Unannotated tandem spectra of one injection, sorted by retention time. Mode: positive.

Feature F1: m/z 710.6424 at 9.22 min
moz = [327.249, 367.337, 369.351, 411.343, 437.363, 580.539, 640.629, 647.578, 671.576, 680.621, 688.572, 692.636, 695.582, 710.639]
h = [5, 7, 100, 3, 5, 9, 17, 3, 7, 90, 78, 9, 36, 75]

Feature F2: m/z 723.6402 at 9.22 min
moz = [59.062, 367.335, 369.351, 411.341, 437.362, 580.537, 640.626, 680.618, 688.567, 692.633, 695.579, 710.638, 711.570, 723.639]
h = [42, 8, 95, 7, 9, 7, 12, 74, 67, 13, 30, 86, 6, 100]

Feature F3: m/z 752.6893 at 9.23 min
moz = [88.113, 367.225, 369.351, 370.356, 640.628, 672.579, 680.621, 688.569, 695.584, 710.638, 723.638, 735.569, 735.646, 752.691]
h = [17, 5, 37, 26, 3, 4, 17, 10, 8, 18, 40, 32, 100, 29]

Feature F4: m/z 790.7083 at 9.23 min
moz = [102.128, 184.073, 369.349, 370.356, 680.621, 688.571, 710.638, 723.641, 735.569, 735.646, 752.685, 771.580, 771.633, 782.569]
h = [13, 39, 12, 8, 10, 7, 10, 15, 29, 50, 23, 5, 13, 100]

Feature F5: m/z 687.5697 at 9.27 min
moz = [149.022, 243.212, 264.267, 301.213, 319.223, 367.336, 369.351, 383.330, 384.331, 391.282, 646.646, 647.573, 664.646, 687.567]
h = [1, 1, 1, 2, 6, 3, 30, 1, 1, 2, 4, 4, 16, 100]

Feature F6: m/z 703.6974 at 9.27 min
moz = [184.072, 301.212, 319.223, 369.351, 646.647, 647.573, 664.603, 664.644, 687.567, 703.695]
h = [2, 2, 6, 12, 2, 2, 2, 8, 100, 54]

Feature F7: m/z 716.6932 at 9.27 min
moz = [59.063, 184.072, 301.213, 319.223, 369.350, 640.620, 646.655, 647.573, 664.640, 685.362, 687.566, 703.560, 703.692, 716.690]
h = [30, 4, 1, 4, 9, 1, 1, 2, 11, 1, 100, 16, 82, 32]

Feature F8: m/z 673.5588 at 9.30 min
moz = [360.351, 369.351, 370.354, 371.357, 638.618, 640.628, 658.643]
h = [15, 9, 12, 8, 6, 100, 2]

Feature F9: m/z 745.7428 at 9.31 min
moz = [88.113, 147.116, 161.133, 175.148, 215.180, 233.226, 243.210, 259.243, 287.274, 367.336, 369.352, 647.574, 682.622, 745.743]
h = [7, 2, 3, 1, 2, 2, 2, 2, 2, 16, 100, 16, 38, 5]

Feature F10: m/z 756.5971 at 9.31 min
moz = [184.073, 287.274, 355.255, 367.335, 369.352, 373.262, 647.574, 682.625, 687.563, 696.588, 745.551, 745.614, 745.742, 756.606]
h = [10, 3, 8, 18, 100, 5, 34, 54, 3, 23, 3, 18, 25, 69]

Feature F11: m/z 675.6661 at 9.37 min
moz = [281.284, 360.352, 638.578, 640.626, 641.689, 641.912, 642.071, 642.280, 642.477, 642.667, 658.639, 675.664]
h = [1, 50, 3, 100, 2, 2, 1, 6, 1, 1, 5, 19]

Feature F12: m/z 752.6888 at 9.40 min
moz = [88.113, 640.628, 752.689]
h = [14, 100, 58]

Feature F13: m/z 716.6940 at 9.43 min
moz = [59.062, 175.147, 295.227, 343.224, 369.349, 370.355, 648.578, 663.568, 680.618, 703.558, 703.696, 711.564, 711.642, 716.691]
h = [5, 2, 1, 3, 16, 10, 2, 6, 100, 12, 7, 45, 18, 5]

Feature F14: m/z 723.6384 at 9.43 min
moz = [59.063, 369.352, 370.354, 663.455, 663.569, 680.618, 703.535, 703.573, 703.697, 711.565, 711.644, 716.591, 716.695, 723.635]
h = [34, 14, 6, 2, 5, 100, 5, 4, 9, 41, 20, 6, 5, 91]

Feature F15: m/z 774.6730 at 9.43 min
moz = [88.113, 184.072, 369.353, 370.353, 663.570, 680.618, 703.544, 703.695, 711.568, 711.643, 716.605, 716.690, 723.635, 774.669]
h = [15, 4, 10, 5, 4, 69, 6, 6, 33, 13, 3, 4, 100, 51]

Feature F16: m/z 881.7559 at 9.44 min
moz = [184.073, 565.482, 569.457, 577.516, 591.496, 599.504, 680.617, 711.566, 711.639, 723.637, 774.672, 793.628, 864.697, 864.756]
h = [36, 14, 12, 14, 21, 13, 53, 28, 15, 80, 67, 100, 91, 38]

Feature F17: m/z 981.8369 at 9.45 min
moz = [59.062, 285.221, 577.518, 601.516, 603.533, 623.502, 625.518, 649.519, 880.717, 881.756, 905.758, 916.795, 921.747, 940.793]
h = [3, 4, 11, 4, 47, 14, 3, 6, 2, 15, 100, 6, 48, 58]

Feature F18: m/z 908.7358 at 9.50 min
moz = [184.073, 345.239, 468.413, 496.443, 587.465, 597.487, 599.502, 601.515, 621.485, 623.502, 625.514, 713.583, 891.705, 908.741]
h = [2, 1, 1, 1, 1, 18, 12, 2, 1, 1, 1, 37, 7, 100]

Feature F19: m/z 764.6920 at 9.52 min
moz = [102.128, 184.073, 465.392, 467.408, 491.406, 493.424, 519.438, 521.454, 547.470, 575.502, 721.621, 750.672, 762.595, 762.651]
h = [17, 16, 16, 26, 14, 30, 23, 17, 34, 23, 40, 89, 100, 49]

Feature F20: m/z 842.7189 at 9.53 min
moz = [493.426, 519.440, 545.450, 546.460, 547.468, 599.498, 750.671, 762.594, 764.676, 779.613, 825.689, 838.627, 838.688, 842.714]
h = [7, 6, 5, 5, 12, 8, 7, 10, 44, 5, 5, 16, 75, 100]

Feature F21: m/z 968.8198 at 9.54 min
moz = [544.441, 545.448, 546.460, 547.463, 599.497, 603.530, 651.531, 762.594, 764.683, 825.684, 838.681, 842.713, 933.786, 968.824]
h = [4, 6, 6, 7, 5, 7, 8, 4, 19, 7, 44, 100, 45, 88]

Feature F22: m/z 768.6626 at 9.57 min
moz = [184.072, 369.351, 439.377, 465.395, 467.410, 493.422, 495.439, 521.458, 523.465, 549.485, 577.521, 685.552, 738.657, 760.582]
h = [35, 5, 6, 15, 5, 5, 3, 5, 3, 5, 7, 27, 39, 100]

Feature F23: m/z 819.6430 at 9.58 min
moz = [184.072, 493.421, 517.425, 519.440, 543.441, 573.484, 597.488, 599.501, 738.663, 760.580, 797.667, 810.600, 814.689, 819.645]
h = [8, 5, 11, 10, 4, 4, 6, 5, 5, 14, 8, 23, 100, 63]

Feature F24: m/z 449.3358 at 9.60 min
moz = [59.062, 149.023, 150.938, 167.032, 171.016, 189.011, 191.071, 209.082, 279.157, 301.140, 391.284, 413.266, 449.338]
h = [48, 100, 1, 14, 1, 2, 11, 8, 11, 5, 28, 74, 8]

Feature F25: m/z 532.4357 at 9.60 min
moz = [55.020, 143.015, 149.022, 161.025, 167.032, 191.072, 209.078, 279.159, 329.216, 391.284, 413.263, 449.336, 478.388, 515.411]
h = [5, 25, 25, 5, 5, 8, 7, 14, 9, 31, 80, 7, 100, 38]

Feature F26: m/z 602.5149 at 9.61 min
moz = [88.113, 143.014, 149.021, 209.079, 279.159, 329.213, 391.285, 413.269, 449.336, 478.387, 515.413, 532.422, 532.445, 602.520]
h = [7, 25, 9, 3, 14, 15, 26, 72, 8, 100, 37, 5, 15, 8]

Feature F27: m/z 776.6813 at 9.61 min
moz = [88.112, 143.018, 264.268, 329.210, 391.288, 413.264, 449.333, 478.388, 515.412, 532.434, 575.504, 602.508, 758.734, 776.676]
h = [11, 9, 12, 12, 20, 66, 11, 100, 34, 11, 16, 9, 26, 88]

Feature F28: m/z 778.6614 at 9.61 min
moz = [264.266, 329.213, 391.284, 413.266, 478.387, 479.406, 502.501, 515.410, 575.505, 743.620, 758.737, 776.683, 776.744, 778.668]
h = [22, 14, 19, 45, 82, 14, 14, 25, 24, 40, 63, 100, 17, 60]

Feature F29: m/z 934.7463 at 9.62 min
moz = [577.518, 591.497, 617.512, 623.501, 864.697, 864.755, 873.743, 890.713, 890.777, 895.723, 917.725, 931.689, 931.797, 934.748]
h = [11, 17, 10, 14, 10, 5, 7, 46, 37, 100, 6, 14, 66, 87]

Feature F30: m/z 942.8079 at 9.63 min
moz = [577.516, 603.534, 605.549, 623.503, 625.517, 651.534, 890.723, 890.775, 895.722, 907.776, 931.675, 931.803, 934.751, 942.809]
h = [16, 11, 34, 34, 23, 9, 30, 25, 95, 96, 10, 49, 84, 100]

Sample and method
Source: Homo sapiens
Sample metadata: material: plasma
Project: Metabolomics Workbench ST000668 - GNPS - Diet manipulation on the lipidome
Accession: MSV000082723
